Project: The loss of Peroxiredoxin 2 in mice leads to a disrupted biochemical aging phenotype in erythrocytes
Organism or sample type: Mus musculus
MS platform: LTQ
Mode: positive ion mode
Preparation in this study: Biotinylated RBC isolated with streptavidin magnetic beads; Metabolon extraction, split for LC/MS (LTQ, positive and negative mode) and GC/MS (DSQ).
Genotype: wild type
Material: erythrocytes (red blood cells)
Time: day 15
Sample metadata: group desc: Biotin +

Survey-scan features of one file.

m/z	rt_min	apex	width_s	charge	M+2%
338.0	3.50	1.0e4	9	-	-
335.1	3.51	2.5e4	2	-	-
652.4	3.51	2.1e4	2	-	-
369.4	3.51	9.9e3	3	-	-
161.0	3.52	3.2e4	33	-	-
666.4	3.52	1.5e4	2	1	-
812.1	3.52	1.2e4	4	-	-
805.4	3.52	1.1e4	8	-	-
342.3	3.53	1.8e4	3	-	-
296.6	3.54	2.6e4	3	-	-
233.2	3.54	2.3e4	5	-	-
310.2	3.54	1.6e4	2	-	-
429.3	3.54	1.6e4	4	-	-
290.1	3.54	1.5e4	5	-	-
446.9	3.55	7.9e4	3	-	-
447.9	3.55	7.5e4	4	-	-
379.7	3.55	7.0e4	2	1	-
427.3	3.55	3.9e4	3	-	-
432.4	3.55	2.4e4	3	-	-
612.0	3.55	2.3e4	2	-	-
582.1	3.55	2.2e4	3	1	-
451.9	3.55	1.9e4	2	-	-
420.1	3.55	1.8e4	2	-	-
355.2	3.55	1.8e4	1	-	-
407.5	3.55	1.6e4	9	-	-
433.4	3.55	1.4e4	3	-	-
403.4	3.55	1.2e4	5	-	-
306.1	3.55	1.1e4	9	-	-
367.3	3.55	1.1e4	4	-	-
383.9	3.55	9.1e4	2	1	-
418.3	3.55	5.1e4	4	-	-
596.0	3.55	4.9e4	3	-	-
316.0	3.55	3.9e4	3	-	-
416.2	3.55	3.5e4	2	-	-
268.2	3.55	1.7e4	3	-	-
326.4	3.55	1.6e4	3	-	-
423.1	3.56	7.3e4	3	-	-
424.1	3.56	6.0e4	3	-	-
415.2	3.56	6.0e4	2	-	-
137.2	3.56	4.3e4	6	-	-
307.6	3.56	3.1e4	3	-	-
604.8	3.56	2.4e4	4	-	-
603.9	3.56	2.1e4	4	-	-
451.0	3.56	1.7e4	2	-	-
606.0	3.56	1.7e4	2	-	-
603.0	3.56	1.6e4	1	-	-
295.6	3.56	1.3e4	2	-	-
563.3	3.56	1.2e4	2	-	-
430.2	3.56	1.1e4	4	-	-
421.2	3.56	9.9e3	3	-	-
596.9	3.57	7.7e4	3	1	26
382.2	3.57	7.6e4	2	-	-
594.9	3.57	6.6e4	2	-	-
425.2	3.57	6.2e4	3	-	-
594.0	3.57	5.6e4	2	-	-
241.1	3.57	4.3e4	3	-	-
426.2	3.57	3.5e4	3	-	-
314.3	3.57	3.4e4	2	-	-
266.2	3.57	2.2e4	4	-	-
599.9	3.57	2.1e4	3	-	-
330.9	3.57	1.9e4	3	-	-
607.1	3.57	1.7e4	3	-	-
293.1	3.57	1.6e4	3	-	-
346.1	3.57	1.5e4	2	-	-
337.2	3.57	1.3e4	5	-	-
620.1	3.57	1.1e4	3	-	-
464.0	3.57	6.5e4	4	1	10
381.7	3.57	3.9e4	3	-	-
443.9	3.57	2.8e4	3	-	-
428.3	3.57	2.5e4	3	-	-
430.8	3.57	2.4e4	3	-	-
593.0	3.57	2.4e4	2	-	-
450.6	3.57	2.0e4	4	-	-
267.1	3.57	1.7e4	3	-	-
414.4	3.57	1.6e4	3	-	-
592.0	3.57	1.6e4	4	-	-
302.9	3.57	1.5e4	2	-	-
358.3	3.57	1.5e4	3	-	-
294.1	3.57	1.2e4	3	-	-
398.1	3.57	1.2e4	4	-	-
456.5	3.57	1.0e4	2	-	-
134.3	3.58	8.6e4	4	-	-
219.1	3.58	5.1e4	4	-	-
289.1	3.58	3.3e4	4	-	-
422.3	3.58	2.8e4	1	-	-
227.1	3.58	2.7e4	9	-	-
298.0	3.58	2.7e4	5	-	-
311.0	3.58	2.6e4	2	-	-
329.3	3.58	2.4e4	3	-	-
283.2	3.58	2.2e4	8	-	-
412.9	3.58	2.0e4	2	-	-
302.0	3.58	1.7e4	2	-	-
578.4	3.58	1.7e4	2	-	-
451.5	3.58	1.2e4	2	-	-
405.1	3.58	1.2e4	2	-	-
305.1	3.58	1.1e4	11	-	-
443.1	3.58	1.0e4	2	-	-
312.0	3.58	3.6e4	2	-	-
265.1	3.58	2.2e4	4	-	-
297.0	3.58	2.2e4	4	-	-
309.0	3.58	1.7e4	2	-	-
369.3	3.58	1.6e4	3	-	-
696.3	3.58	1.5e4	2	-	-
308.1	3.58	1.4e4	6	-	-
292.1	3.58	1.2e4	2	-	-
387.3	3.58	1.1e4	4	-	-
469.4	3.58	1.0e4	1	-	-
164.1	3.59	5.6e4	76	-	-
357.2	3.59	3.1e4	2	-	-
810.5	3.59	2.5e4	4	-	-
364.2	3.59	2.4e4	3	-	-
359.4	3.59	1.3e4	1	-	-
441.2	3.59	1.3e4	3	-	-
388.2	3.59	1.1e4	5	-	-
141.1	3.61	2.3e4	4	-	-
262.1	3.61	1.9e4	3	-	-
478.1	3.61	1.1e4	3	-	-
344.2	3.62	2.2e4	2	1	-
412.5	3.62	1.8e4	4	-	-
288.1	3.62	1.2e4	4	-	-
390.4	3.62	1.2e4	3	-	-
124.1	3.63	8.2e4	74	-	-
343.2	3.63	4.3e4	2	-	-
411.0	3.63	5.8e4	4	-	-
190.0	3.64	8.8e4	2	-	-
329.8	3.64	2.8e4	11	-	-
377.1	3.65	1.3e4	2	-	-
384.5	3.65	1.2e4	3	-	-
464.0	3.65	5.8e4	2	-	-
379.2	3.65	4.6e4	2	1	-
378.1	3.65	3.6e4	2	-	-
162.1	3.65	2.1e4	39	-	-
381.6	3.65	1.1e4	3	-	-
386.3	3.66	2.6e4	3	-	-
408.9	3.66	1.9e4	9	-	-
329.2	3.66	1.6e4	3	-	-
388.9	3.66	1.5e4	3	-	-
328.1	3.67	1.1e4	8	-	-
276.0	3.68	1.2e4	8	-	-
277.1	3.68	1.2e4	3	-	-
411.6	3.70	6.7e4	13	-	-
336.4	3.70	1.2e4	4	-	-
312.1	3.70	1.0e4	6	-	-
319.1	3.71	2.4e4	2	-	-
401.4	3.72	4.4e4	2	1	-
176.1	3.72	3.5e4	13	-	-
393.0	3.72	2.8e4	2	-	-
408.2	3.72	3.4e4	3	-	-
409.2	3.72	2.4e4	5	-	-
412.4	3.72	1.8e4	5	-	-
345.2	3.72	1.1e4	3	-	-
346.2	3.73	1.7e4	2	-	-
336.9	3.73	1.3e4	5	-	-
810.4	3.75	1.6e4	3	-	-
122.3	3.75	1.1e4	17	-	-
184.1	3.75	4.6e4	10	-	-
143.2	3.75	3.2e4	14	-	-
811.0	3.75	3.1e4	13	-	-
121.2	3.76	2.3e4	10	-	-
312.4	3.77	1.6e4	1	-	-
321.2	3.77	6.2e4	2	-	-
240.1	3.77	5.4e4	2	-	-
315.2	3.77	3.1e4	3	-	-
423.2	3.77	2.0e4	3	1	-
429.2	3.77	1.1e4	2	-	-
431.0	3.78	2.6e4	1	-	-
322.2	3.78	2.5e4	2	-	-
413.2	3.78	1.9e4	12	-	-
337.2	3.78	1.7e4	5	-	-
414.6	3.78	1.3e4	2	-	-
415.3	3.78	1.1e4	4	-	-
332.9	3.78	1.0e4	2	-	-
434.2	3.78	1.0e4	3	-	-
422.5	3.78	9.9e3	3	-	-
190.0	3.79	7.3e4	2	-	-
299.0	3.79	5.6e4	3	-	-
430.2	3.79	4.4e4	2	-	-
297.3	3.79	4.0e4	3	-	-
300.0	3.79	3.8e4	2	-	-
290.0	3.79	3.4e4	2	-	-
298.2	3.79	3.4e4	3	-	-
312.1	3.79	2.9e4	2	-	-
409.1	3.79	2.8e4	11	-	-
284.0	3.79	2.2e4	3	-	-
281.1	3.79	2.2e4	2	-	-
407.1	3.79	2.2e4	2	-	-
323.4	3.79	2.2e4	14	-	-
266.0	3.79	1.9e4	2	-	-
413.8	3.79	1.5e4	3	-	-
425.5	3.79	1.4e4	8	-	-
294.0	3.79	1.2e4	4	-	-
363.2	3.79	1.1e4	6	-	-
403.3	3.79	1.1e4	4	-	-
411.0	3.79	5.6e4	8	-	-
163.1	3.79	4.9e4	9	-	-
282.0	3.79	1.9e4	3	-	-
292.1	3.79	1.5e4	4	-	-
291.1	3.79	1.4e4	6	-	-
101.2	3.80	6.3e4	3	-	-
107.2	3.80	1.8e4	7	-	-
